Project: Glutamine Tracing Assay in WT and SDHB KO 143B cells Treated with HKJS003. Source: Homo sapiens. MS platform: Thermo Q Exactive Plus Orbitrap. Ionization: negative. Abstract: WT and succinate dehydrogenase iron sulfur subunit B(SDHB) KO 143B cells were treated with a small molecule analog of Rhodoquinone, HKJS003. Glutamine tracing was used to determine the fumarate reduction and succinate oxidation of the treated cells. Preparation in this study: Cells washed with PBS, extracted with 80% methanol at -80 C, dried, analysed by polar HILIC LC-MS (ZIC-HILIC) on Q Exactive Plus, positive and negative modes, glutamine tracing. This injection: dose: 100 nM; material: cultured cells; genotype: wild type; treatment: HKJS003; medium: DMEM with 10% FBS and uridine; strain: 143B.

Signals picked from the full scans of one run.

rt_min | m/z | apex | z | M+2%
5.66 | 150.016 | 1.7e5 | - | -
5.66 | 137.046 | 1.5e5 | - | -
5.66 | 108.044 | 1.3e5 | - | -
5.66 | 218.068 | 1.3e5 | - | -
5.66 | 207.088 | 1.1e5 | - | -
5.66 | 189.041 | 1.0e5 | - | -
5.66 | 302.001 | 9.9e4 | - | -
5.66 | 106.048 | 9.2e4 | - | -
5.66 | 216.052 | 7.2e4 | - | -
5.69 | 129.031 | 4.4e5 | - | -
5.69 | 139.050 | 3.5e5 | - | -
5.69 | 130.091 | 2.1e5 | - | -
5.69 | 243.100 | 2.1e5 | - | -
5.69 | 267.074 | 1.5e5 | - | -
5.69 | 226.073 | 1.5e5 | - | -
5.69 | 132.041 | 1.3e5 | - | -
5.69 | 115.029 | 1.2e5 | - | -
5.69 | 106.044 | 9.6e4 | - | -
5.69 | 140.071 | 8.4e4 | - | -
5.69 | 132.093 | 6.4e4 | - | -
5.69 | 226.093 | 6.3e4 | - | -
5.71 | 130.081 | 2.1e5 | - | -
5.71 | 132.048 | 1.4e5 | - | -
5.71 | 130.095 | 1.1e5 | - | -
5.71 | 127.075 | 7.2e4 | - | -
5.73 | 130.092 | 2.0e5 | - | -
5.73 | 100.998 | 2.0e5 | - | -
5.73 | 126.904 | 1.4e5 | - | -
5.73 | 172.142 | 1.2e5 | - | -
5.73 | 199.133 | 7.4e4 | - | -
5.74 | 301.121 | 6.5e4 | - | -
5.76 | 130.081 | 2.2e5 | - | -
5.76 | 305.082 | 1.9e5 | - | -
5.76 | 130.134 | 8.7e4 | - | -
5.76 | 299.069 | 7.1e4 | - | -
5.78 | 308.015 | 2.4e5 | - | -
5.78 | 130.050 | 2.2e5 | - | -
5.78 | 174.040 | 1.7e5 | - | -
5.78 | 130.095 | 6.9e4 | - | -
5.79 | 360.122 | 8.3e4 | - | -
5.80 | 188.036 | 1.5e5 | - | -
5.80 | 572.116 | 1.0e5 | 1 | -
5.80 | 137.986 | 9.9e4 | - | -
5.80 | 110.975 | 8.5e4 | - | -
5.80 | 310.097 | 7.4e4 | 1 | -
5.80 | 199.098 | 6.8e4 | - | -
5.80 | 156.066 | 6.7e4 | - | -
5.83 | 322.009 | 3.5e5 | - | -
5.83 | 249.090 | 9.2e4 | - | -
5.83 | 283.069 | 6.9e4 | - | -
5.83 | 173.957 | 6.3e4 | - | -
5.83 | 319.077 | 2.3e5 | - | -
5.85 | 100.039 | 3.4e5 | - | -
5.85 | 187.072 | 1.8e5 | - | -
5.85 | 117.020 | 1.7e5 | - | -
5.85 | 233.021 | 1.3e5 | - | -
5.85 | 240.089 | 1.1e5 | - | -
5.85 | 207.012 | 7.5e4 | - | -
5.85 | 87.039 | 7.3e4 | - | -
5.85 | 414.171 | 7.1e4 | 1 | -
5.85 | 377.048 | 7.0e4 | - | -
5.88 | 192.033 | 3.6e5 | - | -
5.88 | 196.089 | 2.6e5 | - | -
5.88 | 429.155 | 1.5e5 | 1 | -
5.88 | 374.116 | 1.4e5 | - | -
5.88 | 116.049 | 1.3e5 | - | -
5.88 | 149.040 | 1.2e5 | - | -
5.88 | 128.071 | 1.2e5 | - | -
5.88 | 130.092 | 1.2e5 | - | -
5.88 | 164.115 | 8.9e4 | - | -
5.88 | 288.061 | 6.9e4 | - | -
5.90 | 150.043 | 2.6e5 | - | -
5.90 | 206.083 | 1.4e5 | - | -
5.90 | 396.098 | 6.2e4 | - | -
5.92 | 225.064 | 4.2e5 | - | -
5.92 | 132.032 | 1.7e5 | - | -
5.92 | 173.056 | 7.9e4 | - | -
5.95 | 212.094 | 3.3e5 | - | -
5.95 | 228.089 | 3.1e5 | - | -
5.95 | 176.002 | 2.4e5 | - | -
5.95 | 115.029 | 1.8e5 | - | -
5.95 | 149.035 | 1.6e5 | - | -
5.95 | 147.055 | 1.3e5 | - | -
5.95 | 160.070 | 1.2e5 | - | -
5.95 | 135.038 | 1.2e5 | - | -
5.95 | 95.060 | 1.1e5 | - | -
5.95 | 219.088 | 1.0e5 | - | -
5.95 | 254.105 | 9.7e4 | - | -
5.95 | 197.058 | 9.3e4 | - | -
5.95 | 131.060 | 8.5e4 | - | -
5.95 | 195.067 | 7.8e4 | - | -
5.95 | 124.039 | 7.8e4 | - | -
5.95 | 144.029 | 7.4e4 | - | -
5.95 | 186.041 | 6.9e4 | - | -
5.95 | 163.070 | 6.8e4 | - | -
5.95 | 215.057 | 6.5e4 | - | -
5.97 | 111.055 | 5.1e5 | - | -
5.97 | 97.039 | 3.8e5 | - | -
5.97 | 108.056 | 3.6e5 | - | -
5.97 | 191.057 | 3.1e5 | - | -
5.97 | 160.062 | 3.0e5 | - | -
5.97 | 162.078 | 2.9e5 | - | -
5.97 | 147.030 | 2.5e5 | - | -
5.97 | 205.073 | 2.4e5 | - | -
5.97 | 94.040 | 2.0e5 | - | -
5.97 | 84.019 | 2.0e5 | - | -
5.97 | 172.051 | 1.7e5 | - | -
5.97 | 251.105 | 1.7e5 | - | -
5.97 | 177.041 | 1.7e5 | - | -
5.97 | 123.030 | 1.4e5 | - | -
5.97 | 141.030 | 1.4e5 | - | -
5.97 | 106.044 | 1.4e5 | - | -
5.97 | 108.032 | 1.3e5 | - | -
5.97 | 265.057 | 1.2e5 | - | -
5.97 | 137.071 | 1.2e5 | - | -
5.97 | 212.057 | 1.2e5 | - | -
5.97 | 187.081 | 1.1e5 | - | -
5.97 | 119.035 | 1.1e5 | - | -
5.97 | 190.062 | 1.0e5 | - | -
5.97 | 164.057 | 1.0e5 | - | -
5.97 | 220.084 | 9.6e4 | - | -
5.97 | 153.066 | 9.2e4 | - | -
5.97 | 207.088 | 9.2e4 | - | -
5.97 | 152.082 | 8.7e4 | - | -
5.97 | 100.030 | 8.1e4 | - | -
5.97 | 241.038 | 7.5e4 | - | -
5.97 | 176.065 | 6.7e4 | - | -
5.97 | 320.012 | 6.7e4 | - | -
5.97 | 93.018 | 6.3e4 | - | -
6.00 | 116.034 | 5.1e5 | - | -
6.00 | 74.023 | 5.1e5 | - | -
6.00 | 76.003 | 4.5e5 | - | -
6.00 | 117.020 | 3.5e5 | - | -
6.00 | 115.014 | 3.0e5 | - | -
6.00 | 140.046 | 2.6e5 | - | -
6.00 | 98.035 | 2.4e5 | - | -
6.00 | 94.029 | 2.4e5 | - | -
6.00 | 104.024 | 2.2e5 | - | -
6.00 | 76.987 | 1.8e5 | - | -
6.00 | 97.003 | 1.7e5 | - | -
6.00 | 104.034 | 1.4e5 | - | -
6.00 | 100.998 | 1.3e5 | - | -
6.00 | 126.019 | 1.3e5 | - | -
6.00 | 72.008 | 1.3e5 | - | -
6.00 | 84.044 | 1.0e5 | - | -
6.00 | 112.003 | 8.6e4 | - | -
6.00 | 164.065 | 8.6e4 | - | -
6.00 | 73.016 | 7.6e4 | - | -
6.00 | 154.025 | 7.2e4 | - | -
6.00 | 194.057 | 6.8e4 | - | -
6.00 | 142.050 | 6.3e4 | - | -
6.02 | 93.045 | 2.6e5 | - | -
6.02 | 231.023 | 2.4e5 | 1 | -
6.02 | 226.073 | 1.7e5 | - | -
6.02 | 124.990 | 1.5e5 | - | -
6.02 | 168.027 | 1.2e5 | - | -
6.02 | 149.049 | 1.0e5 | - | -
6.02 | 233.030 | 9.4e4 | - | -
6.04 | 167.034 | 3.1e5 | - | -
6.04 | 147.042 | 2.1e5 | - | -
6.07 | 189.040 | 3.4e5 | - | -
6.07 | 172.991 | 9.8e4 | - | -
6.07 | 153.091 | 6.3e4 | - | -
6.09 | 203.067 | 1.2e5 | - | -
6.09 | 199.133 | 7.1e4 | - | -
6.09 | 180.989 | 6.2e4 | - | -
6.12 | 223.074 | 1.7e5 | 1 | -
6.12 | 242.105 | 1.5e5 | - | -
6.12 | 141.066 | 1.2e5 | - | -
6.12 | 106.048 | 1.2e5 | - | -
6.12 | 215.068 | 1.0e5 | - | -
6.12 | 199.098 | 9.3e4 | - | -
6.12 | 226.084 | 9.2e4 | - | -
6.12 | 164.057 | 9.0e4 | - | -
6.12 | 124.039 | 8.4e4 | - | -
6.12 | 215.057 | 8.2e4 | - | -
6.12 | 112.998 | 8.1e4 | - | -
6.12 | 235.073 | 8.0e4 | - | -
6.12 | 113.023 | 7.4e4 | - | -
6.12 | 242.069 | 7.1e4 | - | -
6.12 | 113.060 | 6.5e4 | - | -
6.14 | 96.976 | 1.7e5 | - | -
6.19 | 242.078 | 2.7e5 | 1 | -
6.21 | 164.046 | 4.5e5 | - | -
6.21 | 152.046 | 4.4e5 | - | -
6.21 | 225.089 | 4.4e5 | - | -
6.21 | 115.014 | 4.2e5 | - | -
6.21 | 96.055 | 3.9e5 | - | -
6.21 | 160.062 | 3.3e5 | - | -
6.21 | 113.035 | 2.9e5 | - | -
6.21 | 239.105 | 2.3e5 | - | -
6.21 | 230.105 | 2.3e5 | - | -
6.21 | 162.030 | 2.1e5 | - | -
6.21 | 76.987 | 1.8e5 | - | -
6.21 | 79.029 | 1.8e5 | - | -
6.21 | 149.054 | 1.7e5 | - | -
6.21 | 94.040 | 1.6e5 | - | -
6.21 | 84.019 | 1.6e5 | - | -
6.21 | 109.003 | 1.6e5 | - | -
6.21 | 127.014 | 1.6e5 | - | -
6.21 | 155.045 | 1.5e5 | - | -
6.21 | 136.014 | 1.4e5 | - | -
6.21 | 135.038 | 1.3e5 | - | -
6.21 | 96.044 | 1.1e5 | - | -
6.21 | 206.068 | 1.1e5 | - | -
6.21 | 137.071 | 1.1e5 | - | -
6.21 | 139.014 | 1.0e5 | - | -
6.21 | 168.041 | 9.9e4 | - | -
6.21 | 278.116 | 9.3e4 | - | -
6.21 | 204.052 | 7.7e4 | - | -
6.21 | 149.071 | 7.0e4 | - | -
6.21 | 208.062 | 6.8e4 | - | -
6.21 | 173.118 | 6.6e4 | - | -
6.21 | 199.081 | 6.6e4 | - | -
6.24 | 117.020 | 4.2e5 | - | -
6.24 | 200.094 | 3.2e5 | - | -
6.24 | 237.089 | 2.8e5 | - | -
6.24 | 155.035 | 2.2e5 | - | -
6.24 | 229.084 | 1.8e5 | - | -
6.24 | 172.070 | 1.6e5 | - | -
6.24 | 212.057 | 1.6e5 | - | -
6.24 | 158.054 | 1.5e5 | - | -
6.24 | 201.089 | 1.2e5 | - | -
6.24 | 174.041 | 1.2e5 | - | -
6.24 | 281.116 | 1.1e5 | - | -
6.24 | 119.043 | 1.0e5 | - | -
6.24 | 164.065 | 9.7e4 | - | -
6.24 | 121.003 | 9.2e4 | - | -
6.24 | 195.067 | 8.7e4 | - | -
6.24 | 170.072 | 8.5e4 | - | -
6.24 | 220.084 | 8.2e4 | - | -
6.24 | 176.065 | 8.1e4 | - | -
6.24 | 214.109 | 8.1e4 | - | -
6.24 | 153.066 | 8.0e4 | - | -
6.24 | 168.077 | 7.9e4 | - | -
6.24 | 122.054 | 7.7e4 | - | -
6.24 | 139.975 | 7.6e4 | - | -
6.24 | 181.051 | 7.3e4 | - | -
6.24 | 148.070 | 6.9e4 | - | -
6.24 | 136.039 | 6.6e4 | - | -
6.24 | 176.093 | 6.5e4 | - | -
6.28 | 153.030 | 1.8e5 | - | -
6.28 | 100.998 | 1.4e5 | - | -
6.28 | 112.998 | 8.1e4 | - | -
6.28 | 141.020 | 6.9e4 | - | -
6.31 | 180.033 | 2.1e5 | - | -
6.33 | 228.932 | 1.3e5 | - | -
6.36 | 146.081 | 1.6e5 | - | -
6.36 | 194.939 | 1.0e5 | - | -
6.36 | 144.110 | 7.4e4 | - | -
6.38 | 162.959 | 2.5e5 | - | -
6.38 | 173.007 | 6.3e4 | - | -
6.41 | 134.972 | 7.0e4 | - | -
6.43 | 283.079 | 7.9e4 | - | -
6.45 | 116.066 | 8.9e4 | - | -
6.48 | 110.975 | 8.7e4 | - | -
6.48 | 106.048 | 7.5e4 | - | -
6.48 | 136.014 | 7.4e4 | - | -
6.48 | 78.958 | 6.8e4 | - | -
6.50 | 117.020 | 2.6e5 | - | -
6.50 | 154.086 | 1.7e5 | - | -
6.50 | 156.063 | 9.1e4 | - | -
6.50 | 262.029 | 8.7e4 | - | -
6.50 | 174.030 | 7.5e4 | - | -
6.50 | 178.902 | 6.4e4 | - | -
6.50 | 134.054 | 6.3e4 | - | -
6.53 | 255.133 | 3.0e5 | 1 | -
6.53 | 95.979 | 2.5e5 | - | -
6.53 | 152.995 | 1.5e5 | - | -
6.53 | 201.049 | 1.1e5 | - | -
6.53 | 131.070 | 9.4e4 | - | -
6.53 | 174.061 | 8.1e4 | - | -
6.55 | 206.046 | 8.4e4 | - | -
6.55 | 135.011 | 6.7e4 | - | -
6.57 | 122.967 | 1.0e5 | - | -
6.57 | 113.060 | 6.7e4 | - | -
6.60 | 173.957 | 1.3e5 | - | -
6.60 | 290.037 | 8.3e4 | - | -
6.62 | 199.133 | 8.3e4 | - | -
6.62 | 142.050 | 6.9e4 | - | -
6.62 | 99.044 | 6.4e4 | - | -
6.65 | 282.085 | 2.1e5 | 1 | -
6.65 | 207.012 | 7.8e4 | - | -
6.65 | 213.149 | 6.4e4 | - | -
6.67 | 145.086 | 6.2e4 | - | -
6.69 | 154.946 | 3.4e5 | - | -
6.69 | 308.013 | 1.3e5 | - | -
6.72 | 207.088 | 1.2e5 | - | -
6.72 | 215.068 | 1.1e5 | - | -
6.72 | 106.036 | 1.1e5 | - | -
6.72 | 153.066 | 7.6e4 | - | -
6.72 | 194.057 | 7.0e4 | - | -
6.72 | 280.096 | 7.1e4 | - | -
6.74 | 158.046 | 5.1e5 | - | -
6.74 | 190.073 | 5.1e5 | - | -
6.74 | 76.003 | 4.8e5 | - | -
6.74 | 117.020 | 4.8e5 | - | -
6.74 | 201.078 | 4.5e5 | - | -
6.74 | 228.089 | 4.3e5 | - | -
6.74 | 156.056 | 4.3e5 | - | -
6.74 | 185.083 | 4.2e5 | - | -
6.74 | 183.067 | 4.2e5 | - | -
6.74 | 150.030 | 4.1e5 | - | -
6.74 | 123.019 | 3.8e5 | - | -
6.74 | 158.071 | 3.8e5 | - | -
6.74 | 120.019 | 3.7e5 | - | -
6.74 | 161.082 | 3.7e5 | - | -
6.74 | 119.060 | 3.7e5 | - | -
6.74 | 174.078 | 3.6e5 | - | -
6.74 | 188.057 | 3.5e5 | - | -
6.74 | 132.019 | 3.5e5 | - | -
6.74 | 206.067 | 3.4e5 | - | -
6.74 | 138.030 | 3.4e5 | - | -
6.74 | 147.030 | 3.3e5 | - | -
6.74 | 174.067 | 3.3e5 | - | -
6.74 | 205.073 | 3.3e5 | - | -
6.74 | 211.073 | 3.2e5 | - | -
6.74 | 158.035 | 3.1e5 | - | -
6.74 | 203.093 | 3.1e5 | - | -
6.74 | 191.093 | 3.0e5 | - | -
6.74 | 178.061 | 3.0e5 | - | -
6.74 | 159.030 | 3.0e5 | - | -
6.74 | 135.019 | 3.0e5 | - | -
6.74 | 204.089 | 2.9e5 | - | -
6.74 | 169.051 | 2.8e5 | - | -
6.74 | 142.040 | 2.6e5 | - | -
6.74 | 177.041 | 2.6e5 | - | -
6.74 | 151.050 | 2.5e5 | - | -
6.74 | 172.051 | 2.4e5 | - | -
6.74 | 241.084 | 2.4e5 | - | -
6.74 | 199.062 | 2.4e5 | - | -
6.74 | 193.073 | 2.4e5 | - | -
6.74 | 224.094 | 2.4e5 | - | -
6.74 | 203.057 | 2.3e5 | - | -
6.74 | 176.082 | 2.3e5 | - | -
6.74 | 170.046 | 2.3e5 | - | -
6.74 | 188.094 | 2.3e5 | - | -
6.74 | 199.073 | 2.2e5 | - | -
6.74 | 197.083 | 2.2e5 | - | -
6.74 | 218.068 | 1.9e5 | - | -
6.74 | 182.047 | 1.9e5 | - | -
6.74 | 180.075 | 1.8e5 | - | -
6.74 | 100.003 | 1.8e5 | - | -
6.74 | 146.046 | 1.8e5 | - | -
6.74 | 149.035 | 1.8e5 | - | -
6.74 | 176.057 | 1.8e5 | - | -
6.74 | 144.019 | 1.7e5 | - | -
6.74 | 117.045 | 1.6e5 | - | -
6.74 | 257.116 | 1.6e5 | - | -
6.74 | 190.062 | 1.6e5 | - | -
6.74 | 97.003 | 1.5e5 | - | -
6.74 | 124.014 | 1.5e5 | - | -
6.74 | 108.032 | 1.4e5 | - | -
6.74 | 189.041 | 1.4e5 | - | -
6.74 | 76.987 | 1.4e5 | - | -
6.74 | 269.116 | 1.3e5 | - | -
6.74 | 109.003 | 1.3e5 | - | -
6.74 | 100.998 | 1.3e5 | - | -
6.74 | 266.116 | 1.2e5 | - | -
6.74 | 222.078 | 1.2e5 | - | -
6.74 | 192.077 | 1.2e5 | - | -
6.74 | 227.068 | 1.2e5 | - | -
6.74 | 141.020 | 1.2e5 | - | -
6.74 | 214.109 | 1.2e5 | - | -
6.74 | 234.100 | 1.2e5 | - | -
6.74 | 217.084 | 1.1e5 | - | -
6.74 | 123.067 | 1.1e5 | - | -
6.74 | 254.105 | 1.1e5 | - | -
6.74 | 164.057 | 1.1e5 | - | -
6.74 | 126.055 | 1.1e5 | - | -
6.74 | 220.084 | 1.1e5 | - | -
6.74 | 231.100 | 1.1e5 | - | -
6.74 | 195.067 | 1.1e5 | - | -
6.74 | 178.073 | 1.1e5 | - | -
6.74 | 240.100 | 9.9e4 | - | -
6.74 | 259.095 | 9.8e4 | - | -
6.74 | 188.082 | 9.7e4 | - | -
6.74 | 241.121 | 9.4e4 | - | -
6.74 | 273.111 | 9.2e4 | - | -
6.74 | 227.093 | 8.7e4 | - | -
6.74 | 270.111 | 8.7e4 | - | -
6.74 | 125.071 | 8.6e4 | - | -
6.74 | 226.085 | 8.5e4 | - | -
6.74 | 296.127 | 8.5e4 | - | -
6.74 | 271.095 | 8.1e4 | - | -
6.74 | 269.080 | 7.8e4 | - | -
6.74 | 139.061 | 7.7e4 | - | -
6.74 | 256.121 | 7.1e4 | - | -
6.74 | 235.083 | 7.0e4 | - | -
6.74 | 112.003 | 7.0e4 | - | -
6.74 | 254.116 | 6.5e4 | - | -
6.74 | 284.090 | 6.4e4 | - | -
6.74 | 256.095 | 6.3e4 | - | -
6.77 | 94.003 | 4.3e5 | - | -
6.77 | 164.082 | 3.0e5 | - | -
6.77 | 180.057 | 1.4e5 | - | -
6.77 | 137.071 | 9.7e4 | - | -
6.77 | 427.087 | 8.9e4 | 1 | -
6.77 | 139.014 | 7.8e4 | - | -
6.77 | 152.082 | 7.1e4 | - | -
